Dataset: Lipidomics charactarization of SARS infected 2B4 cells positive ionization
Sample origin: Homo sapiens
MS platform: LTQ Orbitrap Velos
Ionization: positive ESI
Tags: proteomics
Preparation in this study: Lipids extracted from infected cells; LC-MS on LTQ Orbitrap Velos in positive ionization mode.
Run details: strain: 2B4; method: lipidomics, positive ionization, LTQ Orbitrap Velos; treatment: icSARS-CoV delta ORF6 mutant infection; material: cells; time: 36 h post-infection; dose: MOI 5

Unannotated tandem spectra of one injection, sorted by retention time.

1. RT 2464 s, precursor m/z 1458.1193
strong, above 25% of base peak: 692.6111, 766.6300
medium, 5-25%: 706.6084, 780.6439, 949.7119, 1399.0746
weak, below 5%: 690.5543, 691.6583, 716.6904, 742.6251, 767.5839, 768.6261, 875.6808

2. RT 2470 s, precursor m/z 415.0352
strong, above 25% of base peak: 119.0854, 344.9759
medium, 5-25%: 91.0574, 326.9649, 415.0353
weak, below 5%: 399.0044

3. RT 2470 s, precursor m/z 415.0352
strong, above 25% of base peak: 119.0676, 295.0961, 326.9672
medium, 5-25%: 126.9835, 277.0808
weak, below 5%: 91.1217, 133.0071, 247.0542, 279.1914, 344.9653, 397.4023, 398.9956

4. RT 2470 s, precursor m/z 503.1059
strong, above 25% of base peak: 149.0445, 167.0551, 281.0504, 299.0610, 344.9757, 415.0352
medium, 5-25%: 91.0573, 221.0839, 239.0941, 326.9644, 341.0168, 359.0275
weak, below 5%: 225.0428, 283.0312

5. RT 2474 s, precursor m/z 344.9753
strong, above 25% of base peak: 233.1300, 313.3119, 327.2276
medium, 5-25%: 121.0366, 235.1615, 293.1154, 309.2596, 314.1241, 326.3418, 328.3816, 329.0237
weak, below 5%: 159.0542, 173.2033, 199.1553, 203.1025, 207.2205, 245.1495, 256.2448, 273.2450, 281.1311, 287.2107, 298.0916, 299.2564, 303.1058, 330.7754

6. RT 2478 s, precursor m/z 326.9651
strong, above 25% of base peak: 250.9441, 309.1677, 326.9612
medium, 5-25%: 89.1179, 133.0977, 174.9625, 177.1271, 221.2061, 253.1845, 267.2894, 271.1293, 281.2445, 299.1997, 308.3263, 310.2451, 318.1722
weak, below 5%: 127.0849, 149.0681, 237.0835, 239.2371, 256.0682, 263.2131, 265.2161, 270.1543, 285.1915, 295.2629, 297.0063, 298.1756

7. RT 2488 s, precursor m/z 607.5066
strong, above 25% of base peak: 279.2509, 551.3445
medium, 5-25%: 495.3047, 589.4944
weak, below 5%: 265.2760, 309.2131, 552.3831

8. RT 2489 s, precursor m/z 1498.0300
strong, above 25% of base peak: 732.5596, 766.6305, 792.6194
medium, 5-25%: 706.6366, 716.5786, 718.8248, 746.6733, 780.6854, 782.6736, 794.6637, 806.6874, 889.5815, 915.6973, 1439.1737
weak, below 5%: 526.6243, 692.7458, 705.8425, 720.5961, 733.3950, 768.6829, 793.6377, 796.4521, 808.7645, 851.7363, 898.2072, 949.7130, 965.8817, 1315.1022

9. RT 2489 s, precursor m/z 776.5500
strong, above 25% of base peak: 386.3100, 390.3003, 391.2961, 392.2770, 758.6024
medium, 5-25%: 385.3106, 387.2917, 591.6099, 635.5880
weak, below 5%: 184.0461, 392.9134, 757.6270

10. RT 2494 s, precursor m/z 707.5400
strong, above 25% of base peak: 184.0003
medium, 5-25%: 184.9977, 651.4325
weak, below 5%: 185.9878

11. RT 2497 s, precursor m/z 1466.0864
strong, above 25% of base peak: 718.6034, 719.5992, 720.6260, 732.6279, 733.6044, 734.5738, 746.6117, 747.6606, 748.5631
medium, 5-25%: 692.5912, 693.6571, 694.5798, 706.5402, 708.6082, 758.5951, 759.7346, 760.7317, 761.8652, 762.8298, 772.6469, 773.6627, 774.6677, 903.6458, 930.7516, 931.8838, 956.8450, 1406.3113, 1407.1783

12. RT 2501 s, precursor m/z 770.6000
strong, above 25% of base peak: 184.0115, 727.4953
medium, 5-25%: 185.0211, 186.0101, 386.2498, 629.5416, 647.5309
weak, below 5%: 505.2662, 711.5212

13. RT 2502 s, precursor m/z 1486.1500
strong, above 25% of base peak: 718.6125, 719.6125, 768.6313
medium, 5-25%: 692.6245, 693.5912, 720.6232, 732.7581, 742.6125, 744.6650, 766.6064, 767.6376, 769.6147, 782.7200, 793.6437, 794.6536, 951.7253, 1427.1525
weak, below 5%: 694.5868, 717.6005, 733.7570, 743.6492, 756.6687, 770.7086, 780.6405, 781.6353, 792.6858, 901.6945, 950.6847

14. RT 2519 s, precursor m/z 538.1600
strong, above 25% of base peak: 505.1319, 521.1620
medium, 5-25%: 281.0410, 282.0323, 283.0179, 520.1590
weak, below 5%: 504.1700

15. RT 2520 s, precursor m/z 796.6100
strong, above 25% of base peak: 184.0213
medium, 5-25%: 185.0075, 186.0345, 753.4996
weak, below 5%: 655.5319

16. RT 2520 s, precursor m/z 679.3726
strong, above 25% of base peak: 321.9704, 323.2849, 623.4265, 662.3761
medium, 5-25%: 184.0959, 305.3008, 567.3517, 622.4842, 661.7042
weak, below 5%: 357.0635, 555.5641, 660.8003

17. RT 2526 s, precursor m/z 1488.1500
strong, above 25% of base peak: 718.6057, 719.6155, 720.6287, 768.6423, 769.6122, 770.6373
medium, 5-25%: 732.6117, 733.6274, 734.7386, 742.6078, 744.7190, 745.6827, 746.6830, 782.7622, 783.6255, 784.6629, 795.7311, 902.6763, 903.6494, 952.7740, 953.6727, 1429.2357
weak, below 5%: 692.7251, 693.6782, 716.6154, 760.6915, 772.6339, 796.7490

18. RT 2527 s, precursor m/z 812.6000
strong, above 25% of base peak: 184.0483, 627.5916
medium, 5-25%: 185.0406, 186.0416
weak, below 5%: 671.5792, 753.6018

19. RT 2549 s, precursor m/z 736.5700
strong, above 25% of base peak: 184.0729, 185.0766
medium, 5-25%: 186.0773

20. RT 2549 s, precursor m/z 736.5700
strong, above 25% of base peak: 184.0086, 184.9995
medium, 5-25%: 186.0061, 378.2559
weak, below 5%: 359.2327, 718.5649

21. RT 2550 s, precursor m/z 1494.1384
strong, above 25% of base peak: 734.5865, 760.6154
medium, 5-25%: 748.5835, 774.6027, 917.6284, 943.7059, 1435.0765
weak, below 5%: 733.6215, 761.6279

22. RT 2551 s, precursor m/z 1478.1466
strong, above 25% of base peak: 718.6146, 760.6153
medium, 5-25%: 732.6267, 734.6172, 744.6378, 774.6440, 943.7432, 1419.1422
weak, below 5%: 717.7441, 719.5363, 735.6177, 748.7081, 758.6129, 761.5638, 901.6727, 917.6112

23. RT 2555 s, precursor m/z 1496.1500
strong, above 25% of base peak: 734.5638, 735.5914, 736.5814, 760.5934, 761.5924, 762.5952
medium, 5-25%: 748.5941, 749.6144, 750.6622, 774.6414, 775.6037, 776.6255, 918.7031, 944.6609, 1437.0562
weak, below 5%: 919.6527, 943.7206, 945.7509

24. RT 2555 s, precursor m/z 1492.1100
strong, above 25% of base peak: 732.6201, 758.6279, 760.6248
medium, 5-25%: 731.7507, 734.6124, 746.7587, 761.6855, 774.7339, 943.7061, 944.6605, 1433.1013
weak, below 5%: 730.6333, 746.0863, 748.6940, 772.7318, 786.7047, 845.7877, 915.7563

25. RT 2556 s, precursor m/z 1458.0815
strong, above 25% of base peak: 690.6747, 692.6726, 716.8066, 742.6547, 768.7120
medium, 5-25%: 704.6169, 714.7593, 719.6149, 722.6775, 730.7982, 740.5983, 756.8085, 758.5512, 766.8547, 769.9946, 873.7457, 896.7640, 950.8531, 951.7831, 1399.0334
weak, below 5%: 482.7145, 691.5454, 693.5700, 717.6349, 718.7306, 735.6305, 794.7665, 845.7455

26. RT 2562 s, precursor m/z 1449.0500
strong, above 25% of base peak: 704.5995, 705.7283, 707.8337, 716.6597, 717.6791, 718.7551, 732.6885, 744.6665, 745.6400, 888.5017, 901.8746, 927.7275, 1390.1278
medium, 5-25%: 689.5347, 703.5647, 715.5928, 721.7410, 731.7944, 733.7730, 734.6340, 742.6407, 743.6389, 760.0500, 914.8547, 926.6613, 928.8824, 943.6001, 1431.0654

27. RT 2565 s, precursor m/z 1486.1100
strong, above 25% of base peak: 718.7242, 744.7572, 768.7374
medium, 5-25%: 633.4655, 692.8201, 716.9589, 756.7328, 770.7946, 782.8380, 794.7582, 893.0245
weak, below 5%: 650.7661, 705.9698, 715.7553, 719.4053, 742.6427, 767.6539, 769.6165, 780.7800, 901.8098, 927.7480, 952.5784, 1427.3047

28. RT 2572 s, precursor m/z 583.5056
strong, above 25% of base peak: 279.2451, 527.4016, 565.5441
medium, 5-25%: 203.1186, 267.1918, 269.2223, 271.3145, 277.2445, 285.2029, 287.2260, 425.4189, 491.4903, 509.5190, 547.6066
weak, below 5%: 131.0444, 135.1216, 149.1838, 171.2115, 185.1207, 187.1351, 189.1577, 201.1201, 261.2732, 281.2549, 297.2888, 305.2239, 471.4430, 481.5704

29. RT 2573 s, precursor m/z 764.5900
strong, above 25% of base peak: 184.0164, 185.0195, 186.0208
medium, 5-25%: 187.0265, 623.5837, 705.5186

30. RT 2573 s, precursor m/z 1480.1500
strong, above 25% of base peak: 718.6221, 719.6193, 720.5988, 734.5953, 745.6312, 746.6149, 760.6015, 761.6115, 762.6288
medium, 5-25%: 732.6915, 733.6532, 735.6323, 736.6507, 744.6106, 759.6780, 774.7054, 775.6096, 776.7115, 943.7091, 944.7660, 945.7935, 1421.2729
weak, below 5%: 748.6902, 749.6287, 750.7614, 758.7969, 763.5952, 918.7177

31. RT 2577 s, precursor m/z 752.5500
strong, above 25% of base peak: 362.2648, 364.2508, 365.2515, 366.2478, 388.2761, 389.2900, 390.2749, 391.2684, 392.2469, 734.5840
medium, 5-25%: 361.2831, 363.2645, 387.2779, 611.5575
weak, below 5%: 266.2448, 392.8969

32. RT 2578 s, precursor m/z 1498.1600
strong, above 25% of base peak: 734.6301, 735.6205, 736.6094, 737.6489, 761.6500, 762.6411, 763.6532, 764.6663
medium, 5-25%: 738.6223, 749.6693, 750.7087, 751.7280, 760.6624, 774.7789, 775.7408, 776.6003, 777.7990, 920.7484, 1439.2511
weak, below 5%: 748.5414, 752.7411, 778.8010, 918.6470, 919.7180, 921.7239, 944.9060, 945.8677, 946.7637

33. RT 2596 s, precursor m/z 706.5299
strong, above 25% of base peak: 184.0532
medium, 5-25%: 185.0264, 266.2580

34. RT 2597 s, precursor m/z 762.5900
strong, above 25% of base peak: 184.0444, 185.0314
medium, 5-25%: 186.0115

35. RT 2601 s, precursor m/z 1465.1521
strong, above 25% of base peak: 704.6001, 705.5725, 760.6234, 761.7004, 943.6670
medium, 5-25%: 718.7633, 719.7234, 730.5586, 731.6694, 734.6208, 735.6545, 762.6259, 774.6619, 775.5959, 888.7113, 917.6791, 944.7175, 945.7338, 1406.2117
weak, below 5%: 703.7393, 706.1986, 887.6407

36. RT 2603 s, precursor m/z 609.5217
strong, above 25% of base peak: 279.2348, 355.0514, 591.5522
medium, 5-25%: 199.1275, 269.2098, 277.2224, 281.2600, 285.2704, 287.2912, 305.2454, 311.2292, 517.5595, 535.5554, 553.3618
weak, below 5%: 171.1357, 197.1103, 203.1591, 221.0822, 227.1445, 261.2919, 267.2506, 293.2819, 313.2153, 371.1426, 451.4836, 497.3749, 551.6109, 592.4439

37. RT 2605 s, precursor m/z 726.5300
strong, above 25% of base peak: 362.2727, 364.2627, 365.2614, 366.2647, 390.2534, 585.5693, 708.5673
medium, 5-25%: 337.2832, 361.2576, 363.2821, 546.5429
weak, below 5%: 667.5264

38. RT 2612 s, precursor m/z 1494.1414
strong, above 25% of base peak: 734.6064, 760.6191
medium, 5-25%: 748.6382, 774.6549, 917.7246, 943.8014, 1435.1641
weak, below 5%: 761.4784, 762.6565

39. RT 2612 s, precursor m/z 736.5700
strong, above 25% of base peak: 184.0730, 185.0766
medium, 5-25%: 186.0774

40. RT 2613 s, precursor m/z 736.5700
strong, above 25% of base peak: 184.0272, 185.0201
medium, 5-25%: 186.0084

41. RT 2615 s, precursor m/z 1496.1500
strong, above 25% of base peak: 734.6003, 735.6194, 736.6910, 760.6538, 761.6405, 762.6293
medium, 5-25%: 748.7086, 749.6981, 750.6099, 774.6814, 775.7368, 776.7189, 918.7375, 1437.2305
weak, below 5%: 917.6693, 919.8937, 943.6996, 944.7830, 945.9008

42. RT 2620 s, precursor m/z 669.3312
strong, above 25% of base peak: 295.2628, 339.9754, 652.2499
medium, 5-25%: 277.3278, 613.5284
weak, below 5%: 545.5813, 650.8789

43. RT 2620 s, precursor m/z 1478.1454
strong, above 25% of base peak: 718.6093, 760.6290
medium, 5-25%: 692.5924, 732.6464, 734.6141, 744.6932, 774.6302, 786.6968, 943.6764, 1419.1821
weak, below 5%: 716.7502, 717.7086, 758.6605, 761.6619, 762.7179, 901.7421

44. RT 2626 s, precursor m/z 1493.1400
strong, above 25% of base peak: 732.6126, 733.6337, 760.6376, 761.6517
medium, 5-25%: 706.5867, 707.6599, 731.6528, 734.6080, 735.6726, 746.7010, 747.6530, 758.6935, 759.6494, 762.6483, 774.5704, 775.7361, 786.6853, 787.6458, 916.7594, 943.6473, 944.7292, 1434.2333
weak, below 5%: 788.6080, 800.6692, 801.7660, 915.7094, 945.7136, 1433.3850

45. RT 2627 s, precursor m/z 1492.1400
strong, above 25% of base peak: 732.6312, 760.6230
medium, 5-25%: 706.6000, 731.6487, 734.6122, 746.7062, 758.6313, 761.6227, 774.6241, 786.6498, 915.6843, 943.7126, 1433.1246
weak, below 5%: 705.7043, 720.6080, 730.7075, 762.6212, 787.6255, 800.6830, 944.7019, 969.6956, 970.6805

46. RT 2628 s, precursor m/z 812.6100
strong, above 25% of base peak: 184.0362, 627.6048
medium, 5-25%: 184.9950
weak, below 5%: 186.0047, 752.6042

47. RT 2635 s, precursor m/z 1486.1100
strong, above 25% of base peak: 718.7037, 732.6472, 766.5387, 768.6655
medium, 5-25%: 667.7180, 692.7695, 716.8345, 717.5072, 737.8511, 740.6922, 744.5142, 752.6061, 767.5198, 769.7618, 770.6829, 782.5203, 796.5638, 803.7678, 807.6005, 808.4044, 899.6000, 901.7792, 917.8019, 951.8485, 966.7742, 1427.2123
weak, below 5%: 742.6721, 885.1021

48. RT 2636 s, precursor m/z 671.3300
strong, above 25% of base peak: 295.2575, 297.2823, 654.2776
medium, 5-25%: 296.2850, 340.0668, 340.9962, 342.1089, 653.1868
weak, below 5%: 277.3434, 278.3223, 279.2766, 615.5967

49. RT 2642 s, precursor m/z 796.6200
strong, above 25% of base peak: 184.0110, 655.5889
medium, 5-25%: 185.0091
weak, below 5%: 185.9972, 653.5696, 654.5945, 737.5424

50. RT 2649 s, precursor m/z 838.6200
strong, above 25% of base peak: 184.0171, 653.5931
medium, 5-25%: 185.0184
weak, below 5%: 186.0552, 262.0486

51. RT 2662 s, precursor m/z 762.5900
strong, above 25% of base peak: 184.0374, 185.0234
medium, 5-25%: 186.0419, 378.2923
weak, below 5%: 385.3119
